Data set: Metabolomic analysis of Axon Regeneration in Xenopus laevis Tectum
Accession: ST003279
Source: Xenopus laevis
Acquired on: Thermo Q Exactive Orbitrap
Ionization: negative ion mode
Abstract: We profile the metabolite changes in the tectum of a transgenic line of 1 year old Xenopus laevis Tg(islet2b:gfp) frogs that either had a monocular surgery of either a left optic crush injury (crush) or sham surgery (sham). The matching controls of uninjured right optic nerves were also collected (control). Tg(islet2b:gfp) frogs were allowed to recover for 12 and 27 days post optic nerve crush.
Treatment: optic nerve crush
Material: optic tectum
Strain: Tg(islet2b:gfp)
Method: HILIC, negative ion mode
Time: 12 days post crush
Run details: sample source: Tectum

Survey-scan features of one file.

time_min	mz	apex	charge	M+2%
4.83	204.9437	4.9e4	-	-
4.83	199.7983	4.8e4	-	-
4.83	135.0749	4.6e4	-	-
4.83	184.8860	4.4e4	-	-
4.83	135.9701	4.4e4	-	-
4.83	252.1089	4.3e4	-	-
4.83	174.8642	4.2e4	-	-
4.83	104.9527	4.1e4	-	-
4.83	144.9909	4.0e4	-	-
4.83	219.0904	3.9e4	-	-
4.83	261.8130	3.9e4	-	-
4.83	231.9316	3.8e4	-	-
4.83	183.8340	3.8e4	-	-
4.83	87.7163	3.8e4	-	-
4.83	126.9793	3.7e4	-	-
4.83	386.0750	3.6e4	-	-
4.83	157.8716	3.6e4	-	-
4.83	299.8662	3.5e4	-	-
4.83	471.7098	3.5e4	-	-
4.83	445.6758	3.4e4	-	-
4.83	118.9297	3.3e4	-	-
4.83	225.7957	3.3e4	-	-
4.83	275.8244	3.2e4	-	-
4.83	238.8582	3.1e4	-	-
4.83	297.8694	2.9e4	-	-
4.83	162.8416	2.9e4	-	-
4.83	307.9611	2.7e4	-	-
4.83	110.9989	2.7e4	-	-
4.83	218.8170	2.7e4	-	-
4.83	96.9589	2.6e4	-	-
4.83	128.9319	2.6e4	-	-
4.83	314.1126	2.6e4	-	-
4.83	879.1735	2.5e4	-	-
4.83	91.8757	2.4e4	-	-
4.83	122.8931	2.3e4	-	-
4.83	151.0252	2.3e4	-	-
4.83	105.9593	2.3e4	-	-
4.83	391.1893	2.2e4	-	-
4.83	87.7153	2.1e4	-	-
4.83	168.8747	2.1e4	-	-
4.83	194.9147	2.0e4	-	-
4.83	145.9408	2.0e4	-	-
4.83	178.9036	1.9e4	-	-
4.83	336.0782	1.9e4	-	-
4.83	298.0968	1.8e4	-	-
4.83	245.9473	1.7e4	-	-
4.83	138.0187	1.7e4	-	-
4.83	87.7131	1.4e4	-	-
4.83	194.9237	1.4e4	-	-
4.83	121.0132	1.2e4	-	-
4.85	87.7167	3.1e4	-	-
4.85	789.4676	2.4e4	-	-
4.85	181.8992	2.3e4	-	-
4.85	134.0462	2.0e4	-	-
4.85	87.7201	2.0e4	-	-
4.85	87.7215	1.5e4	-	-
4.85	115.0379	1.3e4	-	-
4.86	235.9261	6.3e4	-	-
4.86	249.9419	3.0e4	-	-
4.88	197.8121	9.9e4	-	-
4.95	568.2686	1.1e4	-	-
4.95	294.9825	7.4e3	-	-
4.97	161.8494	1.1e5	-	-
4.97	441.6821	9.9e4	-	-
4.97	138.8594	9.8e4	-	-
4.97	439.6852	9.5e4	-	-
4.97	163.8464	8.6e4	-	-
4.97	172.0919	8.5e4	-	-
4.97	187.8608	7.9e4	-	-
4.97	413.6508	6.5e4	-	-
4.97	411.6541	6.1e4	-	-
4.97	443.6793	6.0e4	-	-
4.97	157.8625	6.0e4	-	-
4.97	211.8309	5.7e4	-	-
4.97	469.7134	5.5e4	-	-
4.97	437.6883	5.4e4	-	-
4.97	495.7303	5.0e4	-	-
4.97	215.8685	5.0e4	-	-
4.97	467.7166	4.9e4	-	-
4.97	265.8516	4.8e4	-	-
4.97	127.8965	4.8e4	-	-
4.97	415.6478	3.9e4	-	-
4.97	130.0501	3.9e4	-	-
4.97	165.8435	3.2e4	-	-
4.97	208.8371	3.1e4	-	-
4.97	471.7104	3.0e4	-	-
4.97	125.8721	2.8e4	-	-
4.97	409.6568	2.2e4	-	-
4.97	417.6451	2.0e4	-	-
4.97	127.8692	1.9e4	-	-
4.97	465.7195	1.9e4	-	-
4.97	898.3377	1.9e4	-	-
4.97	118.0038	1.6e4	-	-
4.97	473.7071	1.5e4	-	-
4.97	119.9460	1.5e4	-	-
4.97	220.8144	1.5e4	-	-
4.97	860.8962	1.3e4	-	-
4.97	208.0584	1.3e4	-	-
4.97	172.0773	1.2e4	-	-
4.97	131.0353	1.2e4	-	-
4.97	418.6060	1.2e4	-	-
4.97	87.7198	8.5e3	-	-
4.97	127.0003	8.1e3	-	-
4.98	789.4833	1.7e4	-	-
4.98	245.9476	8.7e3	-	-
4.98	318.0877	8.0e3	-	-
4.98	207.9308	6.0e3	-	-
5.00	199.7990	4.2e4	-	-
5.00	241.7582	1.7e4	-	-
5.00	91.0264	1.4e4	-	-
5.00	90.9797	1.2e4	-	-
5.00	133.0399	6.2e3	-	-
5.02	352.0730	1.7e4	-	-
5.02	344.9793	1.4e4	-	-
5.02	168.9887	9.4e3	-	-
5.02	159.9937	6.6e3	-	-
5.04	138.8594	8.1e4	-	-
5.04	174.9555	6.8e4	-	-
5.04	202.8023	6.7e4	-	-
5.04	199.8001	6.1e4	-	-
5.04	165.8360	5.4e4	-	-
5.04	146.9379	5.2e4	-	-
5.04	180.9727	5.0e4	-	-
5.04	104.9529	4.0e4	-	-
5.04	215.1383	3.5e4	-	-
5.04	135.0750	2.8e4	-	-
5.04	150.8860	2.7e4	-	-
5.04	170.9437	2.5e4	-	-
5.04	197.8826	2.2e4	-	-
5.04	108.9009	2.2e4	-	-
5.04	105.9594	1.8e4	-	-
5.04	248.8874	1.7e4	-	-
5.04	195.7816	1.6e4	-	-
5.04	135.0192	1.5e4	-	-
5.04	195.8268	1.5e4	-	-
5.04	220.7977	1.5e4	-	-
5.04	197.7776	1.4e4	-	-
5.04	114.9888	1.4e4	-	-
5.04	211.0586	1.3e4	-	-
5.04	195.7370	1.3e4	-	-
5.04	258.9162	1.2e4	-	-
5.04	135.0304	1.2e4	-	-
5.04	142.9810	1.2e4	-	-
5.04	72.9419	1.0e4	-	-
5.04	128.9983	9.6e3	-	-
5.04	121.0034	9.4e3	-	-
5.04	259.0503	9.3e3	-	-
5.04	287.0784	9.2e3	-	-
5.04	98.0236	8.5e3	-	-
5.04	242.9437	7.9e3	-	-
5.04	239.7605	7.4e3	-	-
5.04	456.6746	7.2e3	-	-
5.04	188.9714	6.1e3	-	-
5.04	195.7897	5.7e3	-	-
5.05	172.0819	1.8e4	-	-
5.05	195.8376	1.5e4	-	-
5.05	172.1101	1.0e4	-	-
5.05	199.7289	1.0e4	-	-
5.05	789.4743	8.7e3	-	-
5.05	172.1010	8.6e3	-	-
5.05	160.7872	7.4e3	-	-
5.05	237.8616	7.0e3	-	-
5.05	220.0975	6.4e3	-	-
5.05	145.0498	5.6e3	-	-
5.11	223.8493	1.1e5	-	-
5.11	197.8124	1.1e5	-	-
5.11	173.0844	9.8e4	-	-
5.11	195.8157	8.3e4	-	-
5.11	179.8415	6.4e4	-	-
5.11	195.8157	5.8e4	-	-
5.11	163.8462	4.8e4	-	-
5.11	199.8100	4.4e4	-	-
5.11	197.8140	4.4e4	-	-
5.11	156.0559	3.1e4	-	-
5.11	157.8708	2.8e4	-	-
5.11	201.1223	2.8e4	-	-
5.11	197.7798	2.4e4	-	-
5.11	206.8399	2.4e4	-	-
5.11	432.5824	2.3e4	-	-
5.11	125.8719	2.2e4	-	-
5.11	197.8183	2.0e4	-	-
5.11	195.8399	1.9e4	-	-
5.11	195.7834	1.7e4	-	-
5.11	409.1918	1.3e4	-	-
5.11	434.5796	1.3e4	-	-
5.11	172.0646	1.2e4	-	-
5.11	172.0273	1.2e4	-	-
5.11	172.0955	9.8e3	-	-
5.11	325.1847	7.7e3	-	-
5.11	162.8314	6.8e3	-	-
5.11	160.8207	4.9e3	-	-
5.11	158.0716	4.6e3	-	-
5.14	91.0130	7.1e3	-	-
5.16	102.9557	5.8e4	-	-
5.16	232.1090	4.0e4	-	-
5.16	91.0047	3.0e4	-	-
5.16	300.0969	2.9e4	-	-
5.16	314.1127	2.9e4	-	-
5.16	307.9610	2.3e4	-	-
5.16	172.0923	2.2e4	-	-
